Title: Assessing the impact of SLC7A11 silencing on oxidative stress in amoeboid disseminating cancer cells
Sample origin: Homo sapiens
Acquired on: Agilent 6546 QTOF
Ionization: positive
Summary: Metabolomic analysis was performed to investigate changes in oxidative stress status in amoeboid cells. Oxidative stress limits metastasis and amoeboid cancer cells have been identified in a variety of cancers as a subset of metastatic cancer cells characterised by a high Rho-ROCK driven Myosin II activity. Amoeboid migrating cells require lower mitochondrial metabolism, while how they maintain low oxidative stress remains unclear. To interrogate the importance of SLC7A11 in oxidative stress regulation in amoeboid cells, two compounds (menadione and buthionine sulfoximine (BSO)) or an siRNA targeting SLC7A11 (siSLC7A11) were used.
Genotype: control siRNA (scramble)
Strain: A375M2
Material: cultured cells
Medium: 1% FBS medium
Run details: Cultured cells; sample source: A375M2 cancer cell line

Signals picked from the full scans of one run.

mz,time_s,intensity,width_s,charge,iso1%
929.671,749,3.4e4,10,-,-
1022.234,749,3.1e4,10,2,138
1135.704,749,3.0e4,12,3,182
243.277,750,2.3e5,6,1,20
226.251,750,4.5e4,6,-,-
1022.335,750,3.6e4,14,2,66
425.381,751,1.3e5,7,1,30
443.186,751,6.3e4,6,1,23
1136.261,751,3.9e4,14,-,-
298.319,752,1.1e5,6,1,24
1277.542,752,3.1e4,12,2,144
443.186,766,3.3e4,5,1,29
385.143,774,4.1e4,5,1,18
460.353,786,1.8e5,6,1,30
355.329,789,4.1e5,6,1,23
346.256,808,7.0e4,5,1,20
287.304,809,9.5e5,6,1,18
270.277,809,6.7e4,6,1,20
357.345,811,4.6e5,8,1,25
269.134,811,5.1e4,7,1,14
375.355,812,5.0e4,9,1,26
328.161,813,3.9e5,5,1,20
357.085,817,3.5e4,6,1,20
341.350,819,5.2e4,7,1,25
446.215,820,5.5e4,5,1,29
493.013,821,1.4e5,5,1,17
333.249,826,3.0e4,6,1,22
266.170,833,3.0e4,6,1,18
471.216,839,2.8e4,11,1,25
536.279,862,3.8e4,5,1,32
444.355,863,6.6e4,5,1,30
453.377,863,2.8e4,5,1,33
242.283,865,4.9e4,6,1,22
345.309,867,2.8e4,5,1,27
359.325,869,1.3e5,5,1,22
648.223,872,2.9e4,6,1,26
368.325,878,3.9e5,5,1,26
496.337,883,4.3e4,51,1,29
406.200,884,1.3e5,6,1,29
550.429,884,4.5e4,7,1,38
320.256,886,1.2e5,5,1,24
147.079,886,3.5e4,5,-,-
345.085,886,3.3e4,7,1,27
336.251,888,5.8e4,5,1,23
274.272,895,5.7e4,6,1,19
313.355,895,3.1e4,9,1,23
257.134,896,1.9e5,7,1,16
355.366,897,4.0e5,7,1,26
213.145,897,1.4e5,6,1,13
338.340,897,5.2e4,7,1,30
423.367,899,1.8e5,5,1,28
318.298,899,4.7e4,5,1,21
523.176,901,8.2e4,6,1,32
339.372,906,1.7e6,8,1,27
322.345,906,2.5e5,8,1,29
249.220,910,3.6e4,14,1,21
505.331,910,3.3e4,14,1,34
399.196,911,3.9e4,19,1,26
397.181,924,3.6e4,7,1,24
288.288,925,5.7e4,5,1,23
648.223,926,3.0e4,6,1,34
261.223,928,6.6e4,5,1,18
501.387,928,3.9e4,5,1,29
585.401,935,2.9e4,9,1,43
288.288,940,5.1e4,5,1,19
214.252,941,1.6e5,6,1,18
664.197,941,3.0e4,5,1,37
648.224,942,2.1e5,6,1,32
431.093,944,5.6e4,5,1,28
453.074,944,4.0e4,5,1,24
230.247,947,3.9e4,6,1,19
273.089,954,5.0e4,6,1,22
355.330,954,4.0e4,6,1,23
158.153,963,9.3e4,6,1,11
342.371,964,5.0e4,5,1,26
273.108,967,3.3e4,6,1,13
648.224,968,3.0e4,7,1,34
225.147,969,1.4e5,6,1,17
247.129,969,6.4e4,6,1,14
325.320,976,3.3e4,7,1,22
265.103,977,5.3e4,6,1,16
412.351,979,1.8e5,6,1,31
434.333,979,4.3e4,6,1,30
265.103,985,6.5e4,6,1,14
368.325,987,2.9e5,5,1,25
339.153,988,2.9e4,6,1,24
326.376,988,2.7e4,10,1,30
309.129,989,7.7e4,6,1,18
522.353,990,3.2e4,26,1,40
253.263,991,1.4e5,6,1,20
382.341,991,5.2e4,5,1,23
337.124,993,5.6e4,7,1,20
214.252,996,1.9e5,6,1,18
309.129,999,7.2e4,7,1,18
300.288,1000,3.6e4,5,1,27
270.314,1001,4.0e4,5,1,24
482.393,1001,3.8e4,13,1,33
311.145,1002,1.3e5,11,1,19
287.084,1005,6.3e4,9,1,16
339.336,1006,1.2e6,5,1,24
537.392,1011,7.1e4,58,1,36
553.386,1011,6.9e4,49,1,35
367.207,1012,6.1e4,5,1,21
316.319,1012,4.2e4,5,1,22
282.278,1012,3.4e4,5,-,-
417.142,1013,4.4e4,5,1,21
333.166,1014,4.3e5,5,1,20
311.184,1014,9.6e4,5,1,19
255.121,1014,6.0e4,5,1,16
355.147,1014,5.5e4,5,1,21
237.111,1014,3.9e4,6,1,17
209.116,1014,3.5e4,6,1,21
339.336,1019,1.9e7,9,1,32
270.278,1019,3.3e5,9,1,19
114.091,1019,1.6e5,9,1,7
226.252,1019,1.2e5,9,1,20
321.325,1019,8.1e4,9,1,26
266.283,1019,7.6e4,9,1,22
297.288,1019,5.4e4,6,1,21
340.316,1019,4.8e4,7,1,13
128.106,1019,4.4e4,9,1,8
112.075,1019,4.1e4,9,1,9
308.293,1019,3.7e4,9,1,25
268.262,1019,3.6e4,9,1,22
280.298,1019,3.6e4,9,1,23
341.436,1019,2.9e4,5,-,-
466.398,1025,3.4e4,5,1,29
451.162,1026,4.9e4,5,1,29
304.299,1029,5.7e6,5,1,23
212.236,1029,3.0e5,6,1,16
242.283,1029,1.1e5,7,1,24
258.278,1032,3.0e4,6,1,19
412.319,1036,6.1e4,6,1,36
426.367,1038,4.0e4,8,-,-
415.209,1039,9.5e4,6,1,32
342.371,1039,5.0e4,5,1,25
474.258,1039,3.3e4,6,1,27
437.192,1040,4.7e5,6,1,26
453.165,1040,2.1e5,6,1,28
119.085,1040,2.7e4,5,-,-
464.382,1042,8.5e4,6,1,34
434.333,1044,4.4e4,5,1,32
617.246,1044,3.9e4,10,1,35
359.145,1044,3.2e4,6,1,24
340.355,1045,3.7e4,6,1,29
268.299,1048,5.7e4,5,1,21
395.165,1048,3.4e4,13,1,21
266.283,1049,2.1e5,6,1,26
107.085,1051,6.9e4,6,1,11
323.145,1052,1.3e6,7,1,17
241.142,1052,1.1e5,6,1,16
269.137,1052,8.0e4,6,1,20
135.080,1052,6.3e4,8,1,12
181.121,1052,5.5e4,6,1,12
163.074,1052,5.5e4,6,1,11
453.171,1052,4.8e4,6,1,25
209.116,1052,4.1e4,7,1,20
321.129,1056,7.3e4,6,1,21
417.142,1056,4.9e4,6,1,24
409.181,1057,4.9e4,10,1,21
919.474,1060,3.1e4,5,1,47
285.093,1062,3.8e4,6,1,18
307.075,1062,2.8e4,6,1,22
257.114,1064,1.4e5,8,1,20
399.146,1064,1.1e5,6,1,31
411.197,1064,7.5e4,17,1,24
235.132,1064,4.3e4,6,1,17
377.164,1064,3.9e4,6,1,28
298.345,1065,1.4e5,5,1,23
539.207,1071,7.2e4,6,1,24
315.155,1072,3.3e4,7,1,22
310.234,1072,3.1e4,6,1,21
963.500,1084,3.8e4,6,1,54
919.474,1087,1.3e5,5,1,56
525.228,1087,4.0e4,13,1,33
516.377,1088,9.7e4,5,1,38
520.249,1089,4.0e4,5,1,33
453.207,1090,1.8e5,15,1,27
448.252,1090,2.7e4,14,1,38
435.197,1091,4.6e5,6,1,25
413.215,1091,4.5e4,5,1,24
495.218,1093,4.5e4,6,1,29
332.330,1095,7.5e6,5,1,25
240.268,1095,3.6e5,5,1,19
402.356,1096,1.3e5,6,1,32
601.251,1096,7.1e4,6,1,36
337.103,1098,4.0e4,7,1,26
524.272,1098,3.0e4,5,1,28
339.111,1099,2.8e5,6,1,23
451.192,1099,1.0e5,9,1,27
147.080,1099,7.6e4,6,1,17
823.311,1100,1.2e5,6,1,50
323.158,1100,2.7e4,6,1,20
339.176,1101,4.5e4,15,-,-
408.291,1102,3.3e4,5,1,29
673.207,1104,4.6e4,5,1,35
793.239,1104,3.1e4,5,1,38
407.166,1104,3.0e4,6,1,23
372.364,1104,2.7e4,19,1,28
312.361,1105,3.9e4,6,1,28
381.145,1106,2.9e4,6,1,31
423.197,1108,6.9e4,10,1,24
365.192,1108,4.0e4,6,1,21
284.330,1109,1.2e5,5,1,26
411.356,1109,3.6e4,5,1,29
372.345,1109,3.1e4,6,1,27
282.278,1110,3.1e4,25,1,25
326.377,1115,1.6e7,5,1,30
186.221,1115,2.6e5,5,1,12
184.205,1115,6.0e4,5,-,-
609.333,1117,4.1e4,5,1,38
298.345,1118,6.1e4,6,1,21
353.134,1120,4.0e4,5,1,25
599.235,1121,3.9e4,5,1,38
549.235,1128,1.2e5,5,1,36
381.144,1131,5.7e4,5,1,29
383.123,1132,3.4e5,5,1,23
247.072,1132,1.1e5,7,1,22
743.257,1132,7.8e4,5,1,55
261.087,1132,5.4e4,5,1,18
913.521,1132,5.2e4,5,1,58
897.526,1132,5.1e4,6,1,61
343.131,1132,3.8e4,5,1,25
324.361,1133,6.1e4,14,1,26
105.033,1133,4.5e4,6,1,9
340.392,1133,3.4e4,5,1,27
365.113,1134,1.5e5,6,1,25
381.108,1134,3.6e4,5,1,24
367.128,1135,9.8e4,5,1,28
397.139,1135,4.6e4,6,1,30
413.191,1136,1.8e5,5,1,27
547.248,1138,4.9e4,5,1,31
371.115,1139,2.5e5,6,1,29
147.080,1139,7.9e4,6,1,10
576.267,1139,4.6e4,6,1,37
554.285,1139,4.0e4,6,1,35
360.361,1140,4.3e5,5,1,28
347.181,1141,3.5e4,6,1,22
509.233,1142,8.3e4,6,1,30
457.152,1143,3.7e4,6,1,29
430.387,1144,2.8e5,5,1,28
311.293,1144,3.8e4,5,1,23
351.176,1145,3.8e4,14,-,-
413.264,1146,1.1e5,52,-,-
431.295,1146,3.7e4,6,1,26
387.270,1148,7.4e4,7,1,31
414.268,1149,3.3e4,43,-,-
343.244,1150,5.7e4,6,1,22
299.218,1150,3.9e4,6,1,20
552.267,1151,8.4e4,6,1,32
530.285,1151,7.8e4,6,1,34
574.249,1151,4.8e4,6,1,28
312.361,1152,5.5e4,6,1,25
400.376,1152,5.1e4,5,1,25
289.152,1157,4.2e4,6,-,-
465.243,1157,4.1e4,5,1,21
358.978,1157,3.7e4,8,1,14
843.365,1159,3.1e4,8,1,55
345.165,1160,1.5e5,6,1,23
451.228,1160,6.4e4,5,1,23
241.121,1162,5.6e4,6,1,21
273.147,1162,4.3e4,6,1,22
305.173,1162,2.8e4,12,1,32
327.155,1163,7.7e5,9,1,18
209.095,1163,8.7e4,5,1,19
213.126,1163,5.1e4,5,1,17
381.144,1163,4.2e4,10,1,25
679.278,1163,3.6e4,5,1,48
351.134,1164,7.3e5,5,1,23
865.537,1164,5.8e4,5,1,60
388.382,1167,7.5e4,42,-,-
199.111,1167,5.3e4,6,1,16
143.085,1167,3.9e4,8,1,15
227.105,1168,2.8e4,6,-,-
594.314,1169,4.3e4,8,1,35
569.290,1170,9.5e4,13,1,33
556.300,1170,4.1e4,6,1,33
578.282,1170,3.7e4,6,1,36
386.380,1171,1.1e6,50,1,30
282.278,1171,6.1e4,24,1,22
359.198,1171,3.6e4,6,1,23
419.202,1171,2.7e4,9,1,29
235.168,1172,1.9e5,6,1,21
249.183,1174,6.0e4,6,1,17
493.238,1174,3.9e4,7,1,30
352.244,1175,8.7e4,6,1,27
567.274,1175,3.7e4,7,1,35
465.243,1178,6.2e4,5,1,28
561.227,1179,2.8e5,5,1,31
235.132,1179,5.6e4,7,1,17
299.160,1180,2.5e5,7,1,22
221.116,1180,2.2e5,7,1,18
161.095,1180,7.0e4,7,1,15
203.105,1180,5.5e4,7,1,13
294.205,1180,5.2e4,7,1,23
340.392,1180,3.9e4,6,1,33
537.904,1180,3.4e4,5,1,19
315.135,1180,3.0e4,6,-,-
354.982,1180,2.9e4,5,-,-
124.086,1180,2.7e4,16,-,-
587.482,1181,7.5e4,8,1,56
277.178,1181,4.0e4,7,1,20
607.240,1182,5.0e4,6,1,33
381.144,1185,8.1e4,8,1,26
365.113,1185,5.7e4,5,1,24
521.203,1186,1.7e5,5,1,34
538.442,1186,2.7e4,27,-,-
421.218,1190,1.5e6,5,1,24
479.259,1190,5.6e4,5,1,28
399.235,1190,4.3e4,5,1,23
416.262,1190,3.4e4,5,1,37
497.212,1191,8.3e4,6,1,35
489.207,1192,2.2e6,5,1,26
484.251,1192,1.1e5,5,1,27
395.204,1192,7.0e4,5,1,28
505.180,1192,3.8e4,5,1,31
225.111,1192,2.7e4,6,-,-
365.134,1193,6.9e4,11,-,-
1107.449,1193,3.8e4,6,1,74
519.410,1194,4.0e4,5,1,38
293.173,1195,3.3e4,6,-,-
669.415,1195,2.7e4,5,-,-
593.290,1196,3.3e4,6,-,-
